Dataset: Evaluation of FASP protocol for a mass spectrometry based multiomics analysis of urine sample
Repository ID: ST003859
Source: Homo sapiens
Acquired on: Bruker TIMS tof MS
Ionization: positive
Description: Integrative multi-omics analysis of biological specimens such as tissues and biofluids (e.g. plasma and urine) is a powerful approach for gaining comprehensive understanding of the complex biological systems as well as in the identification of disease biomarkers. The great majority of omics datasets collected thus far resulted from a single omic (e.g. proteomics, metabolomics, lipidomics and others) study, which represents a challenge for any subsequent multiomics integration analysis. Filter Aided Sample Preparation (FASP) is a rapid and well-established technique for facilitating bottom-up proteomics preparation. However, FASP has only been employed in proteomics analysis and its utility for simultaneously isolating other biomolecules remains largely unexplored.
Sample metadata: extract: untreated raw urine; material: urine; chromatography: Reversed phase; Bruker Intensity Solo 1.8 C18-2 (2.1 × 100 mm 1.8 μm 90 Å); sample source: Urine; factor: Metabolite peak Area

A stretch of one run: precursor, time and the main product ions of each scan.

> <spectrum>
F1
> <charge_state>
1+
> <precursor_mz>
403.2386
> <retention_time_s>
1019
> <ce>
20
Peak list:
403.2403 = 9999
247.2531 = 612
209.0186 = 612
199.1666 = 612
197.0517 = 612
184.0734 = 3061
113.0372 = 612
107.9457 = 612
100.9433 = 612
60.0817 = 612

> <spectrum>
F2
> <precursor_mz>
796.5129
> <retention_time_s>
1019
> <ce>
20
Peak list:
796.5130 = 2430
783.5588 = 1788
782.5527 = 3808
781.5398 = 1195
780.5435 = 1885
625.5056 = 1075
598.4765 = 842
185.0703 = 802
184.0695 = 9999
146.9792 = 4113

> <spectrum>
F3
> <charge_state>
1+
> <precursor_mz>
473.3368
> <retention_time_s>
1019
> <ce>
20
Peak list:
473.3379 = 9999
462.1305 = 173
457.2828 = 243
311.2132 = 659
307.0763 = 191
230.9811 = 970
215.9535 = 191
59.9907 = 659
52.0116 = 156
46.0643 = 901

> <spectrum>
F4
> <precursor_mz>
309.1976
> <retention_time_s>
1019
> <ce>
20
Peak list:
309.1971 = 9999
287.2137 = 4143
198.2361 = 810
190.9008 = 810
164.1685 = 810
160.0363 = 4685
102.0485 = 810
71.9512 = 810
59.0359 = 2433
57.9926 = 810

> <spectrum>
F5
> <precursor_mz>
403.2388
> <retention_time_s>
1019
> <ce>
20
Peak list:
403.2398 = 9999
327.0018 = 1526
325.1552 = 1842
322.1383 = 1684
285.2547 = 1421
262.2483 = 2263
203.0656 = 3210
184.0681 = 3105
58.0718 = 2632
57.0695 = 1632

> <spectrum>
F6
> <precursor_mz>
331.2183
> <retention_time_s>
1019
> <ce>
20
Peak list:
331.2176 = 9999
309.9363 = 1731
288.2221 = 1731
257.7723 = 1731
168.8534 = 1731
151.0537 = 7309
59.9016 = 1731
43.0525 = 9613

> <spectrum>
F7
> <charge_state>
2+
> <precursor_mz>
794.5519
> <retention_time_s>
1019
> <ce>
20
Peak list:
809.5759 = 2473
808.5682 = 4931
804.5352 = 2229
796.5131 = 3693
783.5533 = 1924
782.5514 = 3083
781.5435 = 2275
780.5406 = 3054
184.0701 = 9999
146.9801 = 6611

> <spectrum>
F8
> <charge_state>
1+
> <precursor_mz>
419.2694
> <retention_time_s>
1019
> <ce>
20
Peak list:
419.2698 = 9999
341.2776 = 333
321.1447 = 456
271.9995 = 407
191.0355 = 727
170.9926 = 395
159.1141 = 185
156.9951 = 592
78.9475 = 111
59.9235 = 111

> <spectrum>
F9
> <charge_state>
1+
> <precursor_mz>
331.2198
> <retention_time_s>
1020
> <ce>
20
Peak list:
274.0533 = 7856
233.2802 = 2142
211.8961 = 2142
203.0448 = 2142
157.1642 = 2142
154.0449 = 6904
100.0861 = 2142
93.1171 = 2142
47.9816 = 2142
46.0651 = 9999

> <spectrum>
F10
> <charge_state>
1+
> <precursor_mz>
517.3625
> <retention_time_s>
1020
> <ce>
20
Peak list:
517.3652 = 9999
331.2139 = 874
315.0015 = 1068
233.1151 = 1359
184.2025 = 1197
120.9618 = 291
86.1194 = 291
74.1002 = 291
45.0321 = 939
42.0611 = 291

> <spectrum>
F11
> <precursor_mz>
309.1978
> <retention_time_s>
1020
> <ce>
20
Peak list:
259.0760 = 2726
257.9389 = 2726
226.0070 = 9999
217.2605 = 3029
213.8177 = 2726
158.9545 = 2726
90.9099 = 2726
77.9424 = 2726

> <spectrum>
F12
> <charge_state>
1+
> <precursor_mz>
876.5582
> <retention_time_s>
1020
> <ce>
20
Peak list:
876.5549 = 2868
809.5780 = 2717
809.4497 = 2037
808.5674 = 8642
806.5552 = 1811
749.5515 = 2264
749.4926 = 2113
625.5028 = 3471
184.0702 = 9999
146.9799 = 5888

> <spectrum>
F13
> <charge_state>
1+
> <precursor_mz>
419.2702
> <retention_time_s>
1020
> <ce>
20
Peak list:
419.2711 = 9999
404.2195 = 329
312.2952 = 430
227.0325 = 338
199.9903 = 292
184.0697 = 311
146.9876 = 311
116.0502 = 475
111.1140 = 567
52.9988 = 439

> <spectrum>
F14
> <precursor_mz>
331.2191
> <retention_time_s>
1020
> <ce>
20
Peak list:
317.1889 = 6189
315.0843 = 8097
303.1253 = 9999
296.6913 = 2142
259.9876 = 2142
218.0488 = 2142
89.0968 = 2142

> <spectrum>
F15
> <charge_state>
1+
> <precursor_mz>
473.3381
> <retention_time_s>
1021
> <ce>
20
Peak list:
473.3381 = 9999
296.1227 = 438
289.9839 = 438
257.9994 = 455
156.1378 = 641
149.0781 = 152
116.9031 = 152
79.0481 = 152
78.1118 = 152
60.0866 = 152

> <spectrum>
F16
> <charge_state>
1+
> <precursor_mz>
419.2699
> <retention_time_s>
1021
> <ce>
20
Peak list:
419.2707 = 9999
342.3030 = 810
333.1649 = 420
226.9458 = 601
205.8224 = 135
125.9315 = 135
115.8891 = 135
86.0174 = 135
68.9750 = 135
67.0720 = 135

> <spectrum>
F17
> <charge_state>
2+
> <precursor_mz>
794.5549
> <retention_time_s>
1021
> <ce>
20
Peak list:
809.5637 = 3642
808.5678 = 7123
806.5537 = 2186
796.5115 = 3095
783.5532 = 2951
782.5550 = 7397
781.5387 = 5356
780.5396 = 6904
184.0699 = 9232
146.9803 = 9999

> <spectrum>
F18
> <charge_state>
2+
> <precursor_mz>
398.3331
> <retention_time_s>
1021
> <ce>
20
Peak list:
318.1049 = 2260
264.2635 = 2426
184.0708 = 9999
183.1008 = 2469
85.1047 = 1967
60.0793 = 1758
57.0808 = 2343
57.0693 = 4142
55.0515 = 2386
45.0328 = 4520

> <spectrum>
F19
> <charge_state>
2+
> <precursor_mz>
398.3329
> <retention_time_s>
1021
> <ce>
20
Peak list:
264.2666 = 6264
184.0695 = 9453
124.9979 = 4120
121.0627 = 7640
89.0578 = 7968
71.0853 = 4175
61.0394 = 5824
57.0683 = 9999
45.0329 = 3847
41.0369 = 4175

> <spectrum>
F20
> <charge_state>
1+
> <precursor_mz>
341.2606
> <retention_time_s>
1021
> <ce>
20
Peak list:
341.2623 = 9999
265.2495 = 1048
172.9297 = 255
143.9191 = 255
111.1187 = 1133
95.9317 = 255
93.0685 = 1388
70.9072 = 255
67.0539 = 1388
43.0545 = 935

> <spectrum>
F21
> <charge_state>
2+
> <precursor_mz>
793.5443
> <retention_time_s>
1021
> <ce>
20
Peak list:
808.5693 = 3908
806.5532 = 2917
804.5413 = 2169
796.5170 = 4067
783.5549 = 2185
782.5600 = 3462
781.5447 = 2678
780.5403 = 9999
184.0707 = 9569
146.9796 = 6235

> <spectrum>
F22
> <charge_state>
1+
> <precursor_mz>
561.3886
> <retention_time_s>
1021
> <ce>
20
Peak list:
561.3886 = 9999
353.0260 = 221
281.2923 = 760
275.2929 = 221
220.1543 = 221
164.9190 = 613
145.1870 = 221
124.1389 = 221
103.0768 = 221
50.0390 = 221

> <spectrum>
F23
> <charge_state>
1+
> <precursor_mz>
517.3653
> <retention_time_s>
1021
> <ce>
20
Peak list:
517.3616 = 9999
459.2411 = 621
314.0011 = 897
178.0750 = 759
142.9362 = 1413
105.0682 = 448
105.0392 = 310
61.0406 = 1379
56.0568 = 1586
41.9175 = 310

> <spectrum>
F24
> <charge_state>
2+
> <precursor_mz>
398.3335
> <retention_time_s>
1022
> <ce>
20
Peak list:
400.3042 = 4372
272.1934 = 2999
264.2669 = 3936
184.0705 = 9999
165.0873 = 4686
61.0380 = 4000
57.0690 = 8246
45.0330 = 7063
43.0534 = 5187
41.0399 = 2749

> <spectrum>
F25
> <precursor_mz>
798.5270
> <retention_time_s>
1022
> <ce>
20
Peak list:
798.5262 = 2531
796.5152 = 1810
782.5534 = 974
781.5430 = 874
780.5364 = 820
758.5561 = 867
185.0725 = 1127
184.0707 = 9999
162.9515 = 928
146.9793 = 1794

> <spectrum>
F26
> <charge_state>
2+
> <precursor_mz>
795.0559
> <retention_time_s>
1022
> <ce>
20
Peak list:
810.5874 = 2416
809.5732 = 1922
808.5691 = 3264
782.5555 = 2722
781.5455 = 1647
780.5403 = 3342
625.5079 = 1647
597.4786 = 1557
184.0705 = 9999
146.9796 = 5214

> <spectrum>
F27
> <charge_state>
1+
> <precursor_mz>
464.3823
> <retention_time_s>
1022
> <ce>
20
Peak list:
464.3813 = 9999
387.3242 = 571
387.1108 = 397
387.0786 = 474
351.0361 = 387
323.1420 = 339
283.0190 = 310
282.0457 = 281
207.0286 = 1103
92.0558 = 416

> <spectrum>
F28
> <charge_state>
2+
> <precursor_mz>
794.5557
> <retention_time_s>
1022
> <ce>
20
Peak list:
810.5850 = 2822
808.5712 = 7665
796.5146 = 2717
783.5638 = 2944
782.5583 = 5278
781.5415 = 3623
780.5408 = 5678
625.5053 = 2544
184.0706 = 9999
146.9802 = 9286

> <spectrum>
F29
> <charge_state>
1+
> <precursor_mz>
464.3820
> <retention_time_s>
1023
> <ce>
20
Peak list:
464.3814 = 9999
377.1981 = 484
373.0984 = 796
299.0576 = 773
266.0183 = 531
253.2145 = 600
184.0683 = 565
172.1125 = 577
62.9809 = 404
45.0334 = 657

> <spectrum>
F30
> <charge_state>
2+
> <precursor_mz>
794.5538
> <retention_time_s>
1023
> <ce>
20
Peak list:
808.5678 = 4243
806.5527 = 1610
796.5102 = 3752
782.5522 = 4338
780.5425 = 9413
760.5732 = 1623
599.5000 = 1650
577.5070 = 1979
184.0695 = 9999
146.9796 = 8485
